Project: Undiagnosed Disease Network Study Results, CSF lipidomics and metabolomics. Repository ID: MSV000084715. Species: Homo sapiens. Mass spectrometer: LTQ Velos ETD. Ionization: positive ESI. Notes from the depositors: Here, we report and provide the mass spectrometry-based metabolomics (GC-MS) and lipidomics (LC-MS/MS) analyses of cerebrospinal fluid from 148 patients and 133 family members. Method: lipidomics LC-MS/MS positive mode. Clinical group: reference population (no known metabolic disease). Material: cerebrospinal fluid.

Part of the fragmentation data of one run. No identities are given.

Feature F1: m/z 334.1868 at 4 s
strong (>30%): 97.053 101.033 113.050 171.130 317.176
medium (5-30%): 115.028 149.012 167.073 169.134 316.276

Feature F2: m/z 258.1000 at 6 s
strong (>30%): 241.191
medium (5-30%): 198.898 212.157 223.100 240.059
weak (<5%): 139.069 166.140 173.111 215.142 229.735

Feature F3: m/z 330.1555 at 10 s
strong (>30%): 313.086
medium (5-30%): 186.108 207.165 244.957 253.144 267.072 270.055 294.254 295.169 311.982

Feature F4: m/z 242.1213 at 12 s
strong (>30%): 182.143 200.118 224.186 225.165
medium (5-30%): 123.114 163.882 186.177 196.151 198.244 206.228

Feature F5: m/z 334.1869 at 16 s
strong (>30%): 97.102 101.048 113.126 115.082 169.183 171.084 316.128 317.100
medium (5-30%): 99.020 149.002

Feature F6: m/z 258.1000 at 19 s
strong (>30%): 241.129
medium (5-30%): 212.024 223.135 240.172
weak (<5%): 166.104 170.097 198.134 201.138 230.254 239.216

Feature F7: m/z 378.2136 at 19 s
strong (>30%): 97.065 99.044 113.059 141.091 199.866 296.350 360.115 360.179 362.088 370.743

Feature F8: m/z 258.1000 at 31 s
strong (>30%): 241.121
medium (5-30%): 211.995 213.170 223.134 240.179
weak (<5%): 167.956 180.102 186.060 215.060 216.120

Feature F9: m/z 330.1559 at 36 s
strong (>30%): 330.158
medium (5-30%): 186.034 295.121 312.195 313.110
weak (<5%): 169.068 253.149 267.155 270.213 285.185

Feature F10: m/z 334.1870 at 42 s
strong (>30%): 97.046 101.042 115.110 169.030 171.031 316.171 317.093
medium (5-30%): 113.112 123.062 149.066

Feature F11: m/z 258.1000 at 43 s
strong (>30%): 241.106
medium (5-30%): 212.162 223.118 240.177
weak (<5%): 183.151 198.104 199.244 210.266 213.170 216.058

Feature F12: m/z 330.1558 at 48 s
strong (>30%): 313.116 330.158
medium (5-30%): 312.229
weak (<5%): 169.109 186.166 207.139 253.163 256.214 272.077 295.279

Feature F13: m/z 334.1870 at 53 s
strong (>30%): 97.056 100.975 169.031 171.078 316.116 317.103
medium (5-30%): 109.105 115.136 149.120 157.062

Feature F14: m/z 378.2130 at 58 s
strong (>30%): 113.129 248.246 318.082 343.113 360.339 361.238
medium (5-30%): 97.105 109.043 111.088 115.102

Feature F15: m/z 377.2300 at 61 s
strong (>30%): 317.136 319.133 359.118
medium (5-30%): 123.157 289.103 315.256 331.306 333.212 349.166 360.173

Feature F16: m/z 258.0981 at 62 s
strong (>30%): 241.120
medium (5-30%): 197.815 223.223 240.136
weak (<5%): 107.071 140.105 199.032 200.093 212.046 216.187

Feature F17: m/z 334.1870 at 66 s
strong (>30%): 97.009 101.091 113.045 115.093 149.083 169.084 171.114 316.175 317.091
medium (5-30%): 167.107

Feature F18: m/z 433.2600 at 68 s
strong (>30%): 320.983 373.176 415.226 416.229
medium (5-30%): 293.171 323.092 345.248 359.143 371.171 389.153

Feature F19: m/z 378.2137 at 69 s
strong (>30%): 97.065 99.044 113.060 131.071 133.990 141.091 296.959 360.117 360.166
medium (5-30%): 90.028

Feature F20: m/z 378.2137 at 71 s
strong (>30%): 97.016 360.110 361.134
medium (5-30%): 115.098 123.155 139.037 141.169 157.089 318.225 334.247

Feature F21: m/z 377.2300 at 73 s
strong (>30%): 317.110 359.156
medium (5-30%): 261.136 289.220 315.159 319.154 332.984 341.144 349.344 360.084

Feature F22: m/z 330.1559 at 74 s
strong (>30%): 313.147
medium (5-30%): 186.112 207.212 253.079 267.117 270.292 271.251 284.926 295.155 312.183

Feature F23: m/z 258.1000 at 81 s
strong (>30%): 241.140
medium (5-30%): 198.177 200.228 223.163 240.206
weak (<5%): 183.095 186.137 213.143 215.917 230.111

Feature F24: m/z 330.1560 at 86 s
strong (>30%): 312.217 313.144
medium (5-30%): 169.186 186.129 207.199 253.201 256.271 267.236 270.037 295.064

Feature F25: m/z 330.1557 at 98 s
strong (>30%): 313.129 330.158
medium (5-30%): 253.238 295.140 312.075
weak (<5%): 186.147 207.149 270.198 271.319 272.264

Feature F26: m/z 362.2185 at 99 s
strong (>30%): 345.151
medium (5-30%): 99.105 111.140 113.045 157.141 285.048 302.159 303.199 327.185 344.376

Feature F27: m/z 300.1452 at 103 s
strong (>30%): 282.133 283.122
medium (5-30%): 240.154 240.960 254.264 265.129 283.785
weak (<5%): 211.175 223.254 233.284

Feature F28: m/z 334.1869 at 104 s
strong (>30%): 101.090 167.144 169.145 171.137 316.053 317.129
medium (5-30%): 97.102 113.038 123.085 149.026

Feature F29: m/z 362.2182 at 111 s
strong (>30%): 345.134
medium (5-30%): 97.100 99.059 157.107 299.095 303.127 327.222 344.026
weak (<5%): 113.001 285.148

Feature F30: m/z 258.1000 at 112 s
strong (>30%): 241.108 258.098
medium (5-30%): 198.125 213.106 223.203 240.022
weak (<5%): 168.085 186.127 216.074 216.941

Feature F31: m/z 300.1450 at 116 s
strong (>30%): 282.099 283.054
medium (5-30%): 225.156 240.215 241.039 242.088 259.084 264.153 265.246
weak (<5%): 211.156

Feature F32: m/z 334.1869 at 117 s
strong (>30%): 97.048 101.113 167.134 169.091 171.080 316.227 317.192
medium (5-30%): 115.121 149.058 299.156

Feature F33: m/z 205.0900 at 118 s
strong (>30%): 149.056 163.071 187.168
medium (5-30%): 121.108 123.116 135.083 145.086 147.124 161.171 188.215

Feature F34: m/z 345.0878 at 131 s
strong (>30%): 327.084 328.109
medium (5-30%): 225.184 245.194 285.228 299.285 300.966 309.219 310.298 313.167

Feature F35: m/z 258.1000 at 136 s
strong (>30%): 104.127 240.117 241.050
medium (5-30%): 126.115 183.056 212.150 215.166 223.071 226.046 239.081

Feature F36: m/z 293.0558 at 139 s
strong (>30%): 197.062 215.042 261.013 275.032
medium (5-30%): 242.999
weak (<5%): 199.066 217.033 229.071

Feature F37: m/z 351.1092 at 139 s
strong (>30%): 210.077 211.153 331.288 332.292 333.194
medium (5-30%): 171.096 218.196 304.309 305.287 308.107

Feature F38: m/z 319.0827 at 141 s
strong (>30%): 259.200 272.283 300.250 301.192 302.220
medium (5-30%): 271.177 273.203 283.059 291.157 299.186

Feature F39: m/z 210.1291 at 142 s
strong (>30%): 192.096 193.102
medium (5-30%): 149.080 150.055 150.086 151.092 191.090
weak (<5%): 106.086 163.117 164.124

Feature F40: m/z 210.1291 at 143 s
strong (>30%): 192.091 193.094
medium (5-30%): 191.103
weak (<5%): 150.107 167.070

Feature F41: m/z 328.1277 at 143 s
strong (>30%): 311.153
medium (5-30%): 114.139 133.161 134.165 177.129 178.153 283.203 293.258 296.246 310.222

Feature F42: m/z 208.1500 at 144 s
strong (>30%): 146.098 150.121
medium (5-30%): 70.030 88.107 96.114 114.146 132.079 190.145 191.103
weak (<5%): 102.116

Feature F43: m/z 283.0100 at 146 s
strong (>30%): 89.080 133.050 177.106
medium (5-30%): 150.134 151.150 195.211 221.054 223.016 239.130 265.141

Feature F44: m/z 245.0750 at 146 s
strong (>30%): 171.127 181.164 227.213
medium (5-30%): 105.117 127.045 147.011 185.140 186.862 208.986 213.114

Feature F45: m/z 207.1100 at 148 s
strong (>30%): 161.146 189.219
medium (5-30%): 66.894 106.979 135.077 143.104 147.037 165.152 175.178 179.071

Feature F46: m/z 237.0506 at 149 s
strong (>30%): 205.102 219.208
medium (5-30%): 119.020 123.131 171.125 172.929 177.172 179.176 194.114 209.182

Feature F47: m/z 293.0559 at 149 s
strong (>30%): 128.954 158.031
medium (5-30%): 97.005 119.071 149.037 167.047 197.058 215.069 243.019
weak (<5%): 101.060

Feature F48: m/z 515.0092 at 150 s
strong (>30%): 104.992 186.996 268.999

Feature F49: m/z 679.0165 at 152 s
strong (>30%): 186.996 268.999
medium (5-30%): 104.992
weak (<5%): 351.002

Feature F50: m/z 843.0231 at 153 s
strong (>30%): 678.930 760.882
medium (5-30%): 514.920
weak (<5%): 433.004 596.990 677.517

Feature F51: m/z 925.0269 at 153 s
strong (>30%): 760.987 843.053
medium (5-30%): 597.013 679.060 842.096
weak (<5%): 515.172 759.626

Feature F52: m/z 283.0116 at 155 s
strong (>30%): 89.078 133.105 177.008 209.104 223.108 265.160
medium (5-30%): 179.202 195.204 201.023 208.166

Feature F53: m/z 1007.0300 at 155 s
strong (>30%): 842.955
medium (5-30%): 678.937 842.057 924.939
weak (<5%): 514.958 760.923

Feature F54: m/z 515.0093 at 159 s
strong (>30%): 104.992 186.996 268.999

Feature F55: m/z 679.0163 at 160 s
strong (>30%): 186.996 268.999
medium (5-30%): 104.992
weak (<5%): 351.003

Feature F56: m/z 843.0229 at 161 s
strong (>30%): 678.959 761.020
medium (5-30%): 514.946
weak (<5%): 597.078 677.564 679.561 759.931

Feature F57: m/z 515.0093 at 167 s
strong (>30%): 104.992 186.996 268.999

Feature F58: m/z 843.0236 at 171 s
strong (>30%): 678.988 760.862
medium (5-30%): 514.951 596.992 678.378
weak (<5%): 677.370 783.311 802.298 813.053 820.801

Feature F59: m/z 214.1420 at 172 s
strong (>30%): 154.159 168.133 171.208 196.187 197.126
medium (5-30%): 158.083 170.165 172.100 177.126 182.156

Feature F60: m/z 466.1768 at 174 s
strong (>30%): 393.088
medium (5-30%): 128.954 337.024 363.156 449.150 466.173
weak (<5%): 281.077 340.883 380.872 437.189

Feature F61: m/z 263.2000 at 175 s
strong (>30%): 130.087 174.150 263.197
medium (5-30%): 156.139
weak (<5%): 104.993

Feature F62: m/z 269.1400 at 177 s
strong (>30%): 186.981 251.119
medium (5-30%): 123.060 169.124 181.061 209.193 211.225 223.219 233.152 237.119

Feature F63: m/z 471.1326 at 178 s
strong (>30%): 411.224 453.294
medium (5-30%): 209.122 341.232 383.262 413.158 427.084 439.332 452.532 454.233

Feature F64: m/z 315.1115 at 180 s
strong (>30%): 187.113 255.159 269.190 269.297 283.109 297.187
medium (5-30%): 128.954 164.930 233.112 255.114

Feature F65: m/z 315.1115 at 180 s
strong (>30%): 187.231 255.270 269.169 283.073 297.191
medium (5-30%): 217.113 227.093 279.156 287.146 298.227

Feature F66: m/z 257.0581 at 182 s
strong (>30%): 159.051
medium (5-30%): 131.149 239.123
weak (<5%): 155.096 197.190 211.124 215.052 225.110 229.169 240.197

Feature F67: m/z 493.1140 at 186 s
strong (>30%): 391.182 433.310 435.265 437.163 474.267 475.219
medium (5-30%): 405.195 411.093 449.182 457.264

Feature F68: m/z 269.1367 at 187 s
strong (>30%): 251.166
medium (5-30%): 123.062 169.158 181.143 193.076 207.226 209.171 211.108 233.191 237.107

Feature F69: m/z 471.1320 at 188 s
strong (>30%): 471.137
medium (5-30%): 453.308 454.337
weak (<5%): 341.209 383.238 411.291 413.243 435.138 439.229 452.299

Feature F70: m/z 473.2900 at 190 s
strong (>30%): 373.198 473.287
medium (5-30%): 333.167
weak (<5%): 102.091 125.096 184.170 302.197 326.197 417.224 426.286

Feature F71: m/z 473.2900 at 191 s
strong (>30%): 373.189
medium (5-30%): 302.155 333.165 417.186 426.347 455.221
weak (<5%): 184.138 374.244 456.187 467.408

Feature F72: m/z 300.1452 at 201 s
strong (>30%): 268.333 269.239 282.182 283.134
medium (5-30%): 88.085 198.186 212.157 240.285 241.160 264.258

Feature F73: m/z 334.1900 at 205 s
strong (>30%): 96.984 101.033 316.143 317.084 334.193
medium (5-30%): 113.083 115.079 169.158 171.070 299.197

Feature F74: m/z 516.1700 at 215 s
strong (>30%): 499.189
medium (5-30%): 431.126 453.056 456.029 457.254 458.114 480.191 481.329 498.287 507.853

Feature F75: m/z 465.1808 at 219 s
strong (>30%): 387.188 409.138 433.174
weak (<5%): 331.147 377.101 405.109 407.028 408.335 409.755 447.280

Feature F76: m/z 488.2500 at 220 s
strong (>30%): 216.088 274.112 471.314 482.113
medium (5-30%): 440.215 470.327
weak (<5%): 298.144 453.306 469.388 482.821

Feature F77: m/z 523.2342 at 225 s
strong (>30%): 463.214 465.199 505.366
medium (5-30%): 435.191 461.422 479.094 487.200 491.309 504.484 506.314

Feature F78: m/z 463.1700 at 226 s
strong (>30%): 407.103 463.169
medium (5-30%): 275.009 351.040
weak (<5%): 147.117 177.032

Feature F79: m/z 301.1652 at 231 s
strong (>30%): 283.211
medium (5-30%): 113.101 203.159 213.218 227.242 245.293 259.249 265.118 273.232 284.339

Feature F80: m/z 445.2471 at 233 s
strong (>30%): 427.200 428.269 429.062 445.250
medium (5-30%): 194.195 223.159 385.148 387.238 400.989 413.287

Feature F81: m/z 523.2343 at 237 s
strong (>30%): 463.121 465.150 505.231 506.222
medium (5-30%): 323.112 479.224 487.292 504.313 514.721
weak (<5%): 449.218

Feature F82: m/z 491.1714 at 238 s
strong (>30%): 449.090
medium (5-30%): 393.089 435.104
weak (<5%): 353.269 449.822 473.309 474.176

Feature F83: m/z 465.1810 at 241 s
strong (>30%): 387.163 409.103 433.111
weak (<5%): 331.104 369.133 377.049 408.193

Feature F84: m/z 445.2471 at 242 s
strong (>30%): 427.280 428.325
medium (5-30%): 385.041 429.210
weak (<5%): 313.168 315.332 371.269 382.342 401.063 410.300

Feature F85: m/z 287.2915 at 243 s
strong (>30%): 147.025
medium (5-30%): 104.081 128.061 269.217
weak (<5%): 105.084 148.063 159.199 201.079 202.004 245.022

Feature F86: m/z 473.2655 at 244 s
strong (>30%): 121.065 133.086 409.176
medium (5-30%): 119.086 165.090 177.113 181.084 247.207 291.234 446.943

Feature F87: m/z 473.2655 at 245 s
strong (>30%): 425.426 467.379
medium (5-30%): 403.007 409.177 412.989 417.116 427.357 455.348 456.373
weak (<5%): 360.133

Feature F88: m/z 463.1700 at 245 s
strong (>30%): 407.103 463.167
medium (5-30%): 275.009 351.040
weak (<5%): 147.117 177.032

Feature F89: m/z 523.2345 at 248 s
strong (>30%): 465.138
medium (5-30%): 463.261 505.228 506.225
weak (<5%): 373.159 479.332 485.212 491.124 514.836 515.701

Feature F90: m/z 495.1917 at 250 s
strong (>30%): 439.137
medium (5-30%): 369.173
weak (<5%): 195.034 313.125 383.096 439.832

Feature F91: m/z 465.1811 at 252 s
strong (>30%): 387.144 409.072 433.106
weak (<5%): 331.098 377.065 408.242 409.689

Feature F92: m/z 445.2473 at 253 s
strong (>30%): 333.115 427.278 428.365 429.162
medium (5-30%): 316.140 341.068 347.094 385.182 387.198 389.165

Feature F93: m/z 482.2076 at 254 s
strong (>30%): 465.216
medium (5-30%): 423.177 440.014 463.294 464.262
weak (<5%): 419.105 421.160 422.103 424.281 473.068

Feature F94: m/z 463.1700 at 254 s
strong (>30%): 407.103 463.166
medium (5-30%): 275.009 351.040

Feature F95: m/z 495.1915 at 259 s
strong (>30%): 439.143
medium (5-30%): 369.172
weak (<5%): 195.020 313.105 383.107 439.836

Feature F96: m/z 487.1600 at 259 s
strong (>30%): 440.083 482.004
medium (5-30%): 431.344 434.340 469.240 476.394

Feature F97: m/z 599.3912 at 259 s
strong (>30%): 102.092 216.124 599.392
medium (5-30%): 123.117 184.170 298.202 302.197 385.271 416.230 499.303

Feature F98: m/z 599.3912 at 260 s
strong (>30%): 184.198 216.109 298.187 302.194 385.304 416.252 467.372 499.316
medium (5-30%): 159.076 538.499

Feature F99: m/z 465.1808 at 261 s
strong (>30%): 387.219 409.132 433.175
weak (<5%): 331.178 377.109 408.165 434.044

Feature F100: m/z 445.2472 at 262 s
strong (>30%): 333.147 385.257 409.381 427.106 428.409 429.154
medium (5-30%): 167.086 304.290 387.201 416.989
